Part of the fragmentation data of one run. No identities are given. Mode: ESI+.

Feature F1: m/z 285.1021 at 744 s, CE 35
(152.0659, 82)
(153.0585, 100)

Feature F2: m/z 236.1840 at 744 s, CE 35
(86.0951, 100)
(166.2156, 6)

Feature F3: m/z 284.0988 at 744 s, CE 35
(152.0665, 100)

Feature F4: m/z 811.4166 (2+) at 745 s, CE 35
(666.2813, 13)
(680.2324, 52)
(680.9332, 16)
(722.9780, 15)
(736.7759, 100)
(737.4887, 35)
(788.4910, 25)
(793.6833, 8)
(1165.5051, 16)
(1222.5205, 9)

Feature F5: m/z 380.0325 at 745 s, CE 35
(311.9291, 100)

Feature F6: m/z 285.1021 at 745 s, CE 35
(152.0886, 90)
(153.0705, 100)

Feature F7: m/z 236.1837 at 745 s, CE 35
(166.1999, 100)
(190.1033, 5)
(217.9998, 12)
(221.2435, 12)
(227.2292, 4)
(229.9303, 7)

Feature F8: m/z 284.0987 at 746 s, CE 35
(152.0266, 100)

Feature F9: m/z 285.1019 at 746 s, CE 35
(152.0747, 82)
(153.0956, 100)

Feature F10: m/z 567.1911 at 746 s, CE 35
(284.0894, 100)

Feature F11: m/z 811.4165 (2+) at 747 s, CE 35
(666.2921, 12)
(679.9683, 19)
(680.6351, 40)
(723.0212, 14)
(736.8342, 100)
(737.5954, 28)
(788.4830, 24)
(793.6602, 9)
(1165.5881, 19)
(1222.5564, 9)

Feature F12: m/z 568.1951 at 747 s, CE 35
(284.1046, 72)
(285.1146, 100)
(322.2960, 6)
(412.2321, 14)
(435.1264, 8)
(494.8516, 11)
(523.1229, 6)
(549.3751, 11)
(550.3665, 15)
(554.3911, 8)

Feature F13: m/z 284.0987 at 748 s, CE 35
(152.0776, 100)

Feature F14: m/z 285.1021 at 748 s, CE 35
(152.1004, 82)
(153.0626, 100)

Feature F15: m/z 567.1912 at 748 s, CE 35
(284.0667, 100)

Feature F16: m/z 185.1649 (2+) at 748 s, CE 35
(121.1868, 5)
(149.2117, 4)
(167.7543, 14)
(176.4530, 100)
(203.3244, 9)

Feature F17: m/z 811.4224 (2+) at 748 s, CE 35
(666.2253, 16)
(680.2527, 54)
(680.9661, 18)
(722.7973, 14)
(736.7779, 100)
(737.4733, 37)
(788.5502, 25)
(793.5760, 12)
(1165.5006, 19)
(1222.4656, 10)

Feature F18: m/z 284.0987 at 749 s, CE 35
(152.1047, 100)

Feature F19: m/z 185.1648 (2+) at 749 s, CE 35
(121.1281, 5)
(149.1797, 6)
(167.7020, 16)
(176.4620, 100)
(203.3213, 10)

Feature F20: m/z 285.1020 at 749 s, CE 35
(152.1060, 82)
(153.0934, 100)

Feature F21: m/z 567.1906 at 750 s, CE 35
(284.1119, 100)

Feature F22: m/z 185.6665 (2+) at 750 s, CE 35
(121.1237, 7)
(149.1188, 5)
(167.6448, 13)
(176.5108, 100)
(177.2179, 12)
(203.2327, 9)

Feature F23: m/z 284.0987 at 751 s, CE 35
(152.0879, 100)

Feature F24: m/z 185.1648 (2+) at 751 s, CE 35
(121.2559, 5)
(149.0803, 5)
(167.6837, 15)
(176.4823, 100)
(203.2823, 9)

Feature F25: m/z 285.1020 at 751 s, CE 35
(152.1168, 83)
(153.1057, 100)

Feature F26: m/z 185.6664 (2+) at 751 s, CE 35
(121.2311, 8)
(149.2040, 5)
(167.6459, 13)
(176.4829, 100)
(177.2334, 12)
(203.3020, 10)

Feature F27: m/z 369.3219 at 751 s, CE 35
(223.2384, 13)
(224.2254, 20)
(295.2494, 100)
(351.3806, 21)

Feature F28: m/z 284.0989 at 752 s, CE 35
(152.0579, 100)

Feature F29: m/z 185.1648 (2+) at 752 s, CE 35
(121.2721, 6)
(149.0838, 5)
(167.6919, 12)
(176.4836, 100)
(203.2161, 9)

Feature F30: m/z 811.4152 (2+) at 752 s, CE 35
(666.3405, 14)
(680.2499, 33)
(680.8926, 16)
(722.9747, 12)
(736.9355, 100)
(737.8779, 8)
(788.3722, 13)
(1164.5848, 7)
(1165.5243, 18)
(1222.5583, 7)

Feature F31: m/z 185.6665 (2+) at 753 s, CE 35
(121.1958, 6)
(149.1073, 5)
(167.7591, 14)
(176.5120, 100)
(177.2301, 10)
(203.2297, 9)

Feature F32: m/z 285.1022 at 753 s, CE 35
(152.1028, 100)
(153.1012, 97)
(169.1693, 5)
(267.0918, 9)

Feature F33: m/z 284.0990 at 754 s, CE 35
(152.0368, 100)

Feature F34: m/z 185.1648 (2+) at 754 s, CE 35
(121.1508, 6)
(149.0801, 5)
(167.7018, 14)
(176.4580, 100)
(203.1572, 9)

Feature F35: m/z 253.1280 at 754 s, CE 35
(91.0351, 16)
(127.1181, 18)
(136.1389, 39)
(144.9825, 45)
(163.1123, 100)
(199.2135, 32)
(208.2163, 29)
(217.0016, 30)
(235.1012, 47)
(244.3087, 16)

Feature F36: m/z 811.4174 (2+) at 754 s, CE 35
(666.6803, 9)
(680.2369, 50)
(681.0404, 18)
(723.0170, 14)
(736.8056, 100)
(737.5677, 37)
(788.3075, 13)
(793.6318, 14)
(1165.5081, 20)
(1222.5990, 9)

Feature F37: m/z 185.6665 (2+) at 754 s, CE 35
(121.0994, 5)
(149.0531, 5)
(167.6224, 12)
(176.5114, 100)
(177.2159, 10)
(203.2242, 9)

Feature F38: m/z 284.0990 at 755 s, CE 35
(152.0686, 100)

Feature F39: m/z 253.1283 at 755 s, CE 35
(91.0418, 12)
(127.1044, 19)
(144.9707, 43)
(162.9971, 100)
(199.2480, 22)
(207.1316, 12)
(208.1556, 12)
(217.0484, 23)
(235.1127, 61)
(236.2235, 11)

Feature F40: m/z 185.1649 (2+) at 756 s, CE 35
(121.1787, 5)
(149.1413, 5)
(167.6896, 13)
(176.4680, 100)
(203.2752, 11)

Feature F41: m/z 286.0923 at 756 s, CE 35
(106.0309, 7)
(109.0038, 4)
(124.0709, 100)
(127.0351, 4)
(250.1363, 69)
(268.1472, 52)

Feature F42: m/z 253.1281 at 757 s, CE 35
(127.0703, 23)
(145.1128, 37)
(162.9451, 94)
(169.1105, 28)
(199.0005, 39)
(207.1343, 50)
(208.2443, 67)
(225.0916, 27)
(235.1512, 100)
(243.7281, 34)

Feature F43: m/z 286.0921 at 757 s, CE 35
(106.1100, 6)
(109.1146, 5)
(124.0760, 100)
(127.1141, 4)
(250.0515, 73)
(268.0692, 51)

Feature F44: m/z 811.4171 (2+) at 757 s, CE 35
(666.5438, 13)
(680.2614, 43)
(680.9420, 13)
(722.9866, 14)
(736.7651, 100)
(737.4753, 31)
(788.4512, 21)
(793.5956, 8)
(1164.5173, 9)
(1165.5098, 16)

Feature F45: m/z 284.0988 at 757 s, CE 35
(152.0890, 100)

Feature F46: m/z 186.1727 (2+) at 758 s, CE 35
(168.6414, 20)
(177.3000, 100)

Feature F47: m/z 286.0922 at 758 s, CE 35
(106.0009, 6)
(109.1485, 4)
(124.0652, 100)
(250.1066, 75)
(268.1159, 48)

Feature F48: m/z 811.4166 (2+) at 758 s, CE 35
(666.2048, 12)
(680.3722, 65)
(722.7711, 14)
(736.7690, 100)
(737.4375, 25)
(788.4630, 24)
(793.5997, 10)
(1164.4814, 10)
(1165.5226, 20)
(1222.4756, 9)

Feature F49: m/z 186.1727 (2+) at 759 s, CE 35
(168.6242, 20)
(177.3060, 100)

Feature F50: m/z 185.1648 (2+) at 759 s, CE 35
(121.1440, 5)
(149.1426, 5)
(167.6583, 13)
(176.4658, 100)
(203.2246, 9)

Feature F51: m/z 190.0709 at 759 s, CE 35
(154.0643, 43)
(171.9974, 100)

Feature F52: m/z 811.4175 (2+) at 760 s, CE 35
(666.3022, 13)
(680.2014, 51)
(681.0293, 16)
(722.7215, 13)
(736.7636, 100)
(737.4771, 31)
(788.5882, 20)
(793.6804, 11)
(1165.5076, 22)
(1222.5072, 11)

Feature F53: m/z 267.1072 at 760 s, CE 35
(105.1061, 29)
(162.9438, 23)
(221.1633, 9)
(238.9940, 10)
(239.9413, 15)
(249.1978, 58)
(250.1986, 15)
(251.3060, 15)
(258.1086, 100)
(258.9066, 15)

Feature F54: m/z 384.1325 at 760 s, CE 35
(205.1243, 12)
(222.0860, 100)
(366.1352, 11)

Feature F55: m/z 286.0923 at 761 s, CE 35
(106.0698, 5)
(124.0565, 100)
(250.0953, 73)
(268.0607, 58)

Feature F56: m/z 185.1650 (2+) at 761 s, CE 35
(121.2317, 7)
(149.2181, 7)
(167.6629, 11)
(176.4868, 100)
(203.3251, 9)

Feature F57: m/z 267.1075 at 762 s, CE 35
(87.0330, 14)
(105.0093, 17)
(202.1945, 12)
(203.2318, 19)
(239.0723, 18)
(240.0286, 20)
(249.2640, 26)
(251.2247, 12)
(258.1452, 100)
(258.9315, 10)

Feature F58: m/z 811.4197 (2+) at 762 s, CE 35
(666.1873, 9)
(679.8118, 11)
(680.5034, 47)
(722.9979, 14)
(736.3782, 15)
(737.0264, 100)
(788.5372, 25)
(1066.4183, 8)
(1164.6589, 9)
(1165.5596, 16)

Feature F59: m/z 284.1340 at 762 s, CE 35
(105.0776, 14)
(152.0714, 100)
(266.7325, 59)

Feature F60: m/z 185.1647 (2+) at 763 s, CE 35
(121.2196, 6)
(149.1244, 9)
(167.6731, 12)
(176.4537, 100)
(203.2042, 11)

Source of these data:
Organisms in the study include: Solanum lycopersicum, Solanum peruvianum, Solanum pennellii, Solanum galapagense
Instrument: LTQ-FT (Thermo Fisher Scientific)
Run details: organism: Solanum pennellii; tissue: fruit; cultivar: LA0716
Dataset: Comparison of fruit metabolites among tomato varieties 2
